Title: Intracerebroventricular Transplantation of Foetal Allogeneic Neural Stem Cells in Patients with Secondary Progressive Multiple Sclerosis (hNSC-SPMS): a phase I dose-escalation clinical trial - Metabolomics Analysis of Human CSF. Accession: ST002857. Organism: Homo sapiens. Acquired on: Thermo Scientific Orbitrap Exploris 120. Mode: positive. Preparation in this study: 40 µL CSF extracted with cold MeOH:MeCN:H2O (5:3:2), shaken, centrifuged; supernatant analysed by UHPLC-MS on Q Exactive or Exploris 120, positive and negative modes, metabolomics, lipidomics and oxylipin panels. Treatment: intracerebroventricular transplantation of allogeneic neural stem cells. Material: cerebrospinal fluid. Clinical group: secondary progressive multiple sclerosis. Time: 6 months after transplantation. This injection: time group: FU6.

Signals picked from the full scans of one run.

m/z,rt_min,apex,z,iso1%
169.134,1.80,4.2e5,-,-
158.096,1.80,3.9e5,-,-
193.095,1.80,2.8e5,-,-
319.136,1.80,2.4e5,-,-
192.976,1.80,2.0e5,-,-
227.125,1.80,1.5e5,-,-
171.113,1.80,1.4e5,-,-
158.081,1.80,9.7e4,-,-
160.097,1.80,9.5e4,-,-
112.520,1.80,9.4e4,-,-
318.887,1.80,7.2e4,-,-
267.268,1.80,5.1e4,-,-
183.099,1.80,5.3e5,-,-
372.259,1.80,4.7e5,-,-
124.039,1.80,1.4e5,-,-
607.796,1.80,1.3e5,-,-
125.096,1.80,1.0e5,-,-
199.180,1.80,7.3e4,-,-
142.086,1.80,6.5e4,-,-
246.170,1.81,5.8e5,-,-
157.084,1.81,2.3e5,-,-
143.107,1.81,2.0e5,-,-
150.128,1.81,1.4e5,-,-
211.094,1.81,8.6e4,-,-
155.991,1.81,8.2e4,-,-
393.210,1.81,8.8e5,-,-
213.160,1.81,4.0e5,-,-
254.196,1.81,3.3e5,-,-
225.110,1.81,2.4e5,-,-
199.094,1.81,2.2e5,-,-
215.089,1.81,1.7e5,-,-
139.087,1.81,1.7e5,-,-
152.071,1.81,9.8e4,-,-
245.100,1.82,8.4e5,-,-
786.570,1.82,3.7e5,-,-
786.689,1.82,2.9e5,-,-
228.159,1.82,1.5e5,-,-
259.115,1.83,4.6e5,-,-
289.126,1.84,8.7e5,-,-
829.697,1.84,8.3e5,-,-
737.620,1.84,7.6e5,-,-
829.947,1.84,6.7e5,-,-
829.823,1.84,6.2e5,-,-
99.013,1.84,6.1e5,-,-
829.572,1.84,4.8e5,2,86
804.936,1.84,3.4e5,-,-
829.447,1.84,3.2e5,-,-
459.257,1.84,2.9e5,-,-
265.118,1.84,2.6e5,-,-
664.059,1.84,2.4e5,-,-
663.859,1.84,2.2e5,-,-
804.810,1.84,2.1e5,-,-
715.498,1.84,2.0e5,-,-
342.212,1.84,1.7e5,-,-
169.086,1.84,1.3e5,-,-
737.509,1.84,6.3e5,3,86
185.128,1.84,5.2e5,-,-
948.082,1.84,3.8e5,-,-
948.224,1.84,3.1e5,-,-
664.159,1.84,2.9e5,-,-
805.060,1.84,2.5e5,-,-
947.939,1.84,2.3e5,-,-
948.368,1.84,2.2e5,-,-
298.186,1.84,1.7e5,-,-
119.029,1.84,1.7e5,-,-
127.076,1.84,1.6e5,-,-
239.175,1.84,1.2e5,-,-
211.130,1.84,2.6e5,-,-
303.141,1.84,2.3e5,-,-
94.045,1.84,2.2e5,-,-
107.020,1.84,2.1e5,-,-
141.091,1.84,2.0e5,-,-
318.887,1.84,1.5e5,-,-
253.141,1.84,1.2e5,-,-
155.070,1.84,1.1e5,-,-
117.530,1.84,9.3e4,-,-
170.118,1.85,7.3e5,-,-
171.138,1.85,2.5e5,-,-
183.102,1.85,2.3e5,-,-
115.076,1.85,1.9e5,-,-
223.094,1.85,1.9e5,-,-
187.096,1.85,9.2e4,-,-
112.528,1.85,6.1e5,-,-
257.100,1.85,2.3e5,-,-
667.177,1.85,1.9e5,-,-
153.127,1.85,1.7e5,-,-
101.060,1.85,1.5e5,-,-
272.230,1.85,1.3e5,-,-
213.142,1.86,6.1e5,-,-
363.238,1.86,3.8e5,-,-
99.011,1.86,3.7e5,-,-
102.034,1.86,3.3e5,-,-
252.157,1.86,2.8e5,-,-
385.220,1.86,2.7e5,-,-
269.172,1.86,2.3e5,-,-
112.520,1.86,1.0e5,-,-
224.063,1.86,8.6e4,-,-
111.969,1.86,3.8e5,-,-
269.211,1.86,3.2e5,-,-
554.176,1.86,3.1e5,-,-
167.999,1.86,1.1e5,-,-
181.086,1.86,1.1e5,-,-
209.129,1.87,5.4e5,-,-
766.869,1.87,2.8e5,-,-
169.086,1.87,1.5e5,-,-
98.016,1.87,1.4e5,-,-
136.062,1.87,9.4e4,-,-
959.328,1.87,3.2e5,-,-
766.980,1.87,2.9e5,-,-
766.758,1.87,2.3e5,-,-
115.964,1.87,2.3e5,-,-
170.096,1.87,2.2e5,-,-
267.120,1.87,1.5e5,-,-
863.102,1.87,1.1e5,-,-
279.232,1.87,8.7e4,-,-
352.096,1.88,3.4e5,-,-
966.498,1.88,3.3e5,-,-
250.141,1.88,2.6e5,-,-
966.666,1.88,2.6e5,-,-
966.446,1.88,2.6e5,-,-
959.496,1.88,1.9e5,-,-
257.168,1.88,1.7e5,-,-
555.177,1.88,1.3e5,-,-
237.110,1.88,1.1e5,-,-
355.070,1.88,1.1e5,-,-
321.131,1.88,3.6e5,-,-
287.889,1.88,3.4e5,-,-
966.552,1.88,3.4e5,-,-
90.007,1.88,3.4e5,-,-
764.202,1.88,3.0e5,-,-
862.727,1.88,2.9e5,-,-
862.852,1.88,2.0e5,-,-
859.350,1.88,1.7e5,-,-
966.274,1.88,1.6e5,3,140
769.424,1.88,1.3e5,-,-
103.508,1.88,1.0e5,-,-
269.136,1.88,7.4e4,-,-
265.105,1.88,7.3e4,-,-
98.014,1.89,4.6e5,-,-
959.385,1.89,3.3e5,-,-
766.646,1.89,2.3e5,-,-
859.726,1.89,2.3e5,-,-
243.120,1.89,2.2e5,-,-
859.476,1.89,2.1e5,-,-
102.509,1.89,1.5e5,-,-
112.519,1.89,1.1e5,-,-
126.055,1.89,1.0e5,-,-
115.016,1.89,9.5e4,-,-
329.160,1.89,8.4e5,-,-
959.271,1.89,2.7e5,-,-
767.203,1.89,2.1e5,-,-
301.126,1.89,2.0e5,-,-
236.126,1.89,1.9e5,-,-
763.979,1.89,1.5e5,-,-
862.977,1.89,1.4e5,-,-
690.282,1.89,1.3e5,-,-
690.182,1.89,1.3e5,-,-
154.556,1.89,8.6e5,-,-
239.089,1.89,7.0e5,-,-
272.058,1.89,6.7e5,-,-
143.049,1.89,5.3e5,-,-
212.126,1.89,5.0e5,-,-
217.191,1.89,4.9e5,-,-
764.313,1.89,3.7e5,-,-
287.147,1.89,3.2e5,-,-
959.440,1.89,2.9e5,-,-
210.089,1.89,2.3e5,-,-
195.993,1.89,2.0e5,-,-
767.092,1.89,1.9e5,-,-
256.264,1.89,1.9e5,-,-
959.218,1.89,1.7e5,-,-
137.096,1.89,1.4e5,-,-
837.838,1.89,1.2e5,-,-
235.094,1.89,9.5e4,-,-
129.979,1.89,8.2e4,-,-
88.076,1.89,8.1e4,-,-
179.107,1.89,8.0e4,-,-
152.995,1.90,4.4e5,-,-
90.507,1.90,3.5e5,-,-
109.524,1.90,2.3e5,-,-
767.315,1.90,1.5e5,-,-
124.039,1.90,1.3e5,-,-
862.350,1.90,1.2e5,-,-
188.000,1.90,1.1e5,-,-
362.226,1.90,1.0e5,-,-
521.136,1.90,1.0e5,-,-
305.899,1.90,9.4e4,-,-
235.206,1.90,7.7e4,-,-
68.993,1.90,6.7e5,-,-
84.044,1.90,4.4e5,-,-
215.126,1.90,3.9e5,-,-
426.218,1.90,3.8e5,-,-
764.090,1.90,2.7e5,-,-
89.008,1.90,2.5e5,-,-
862.476,1.90,2.5e5,-,-
328.915,1.90,1.9e5,-,-
181.988,1.90,1.2e5,-,-
117.960,1.90,1.2e5,-,-
200.972,1.90,1.1e5,-,-
282.279,1.90,8.1e4,-,-
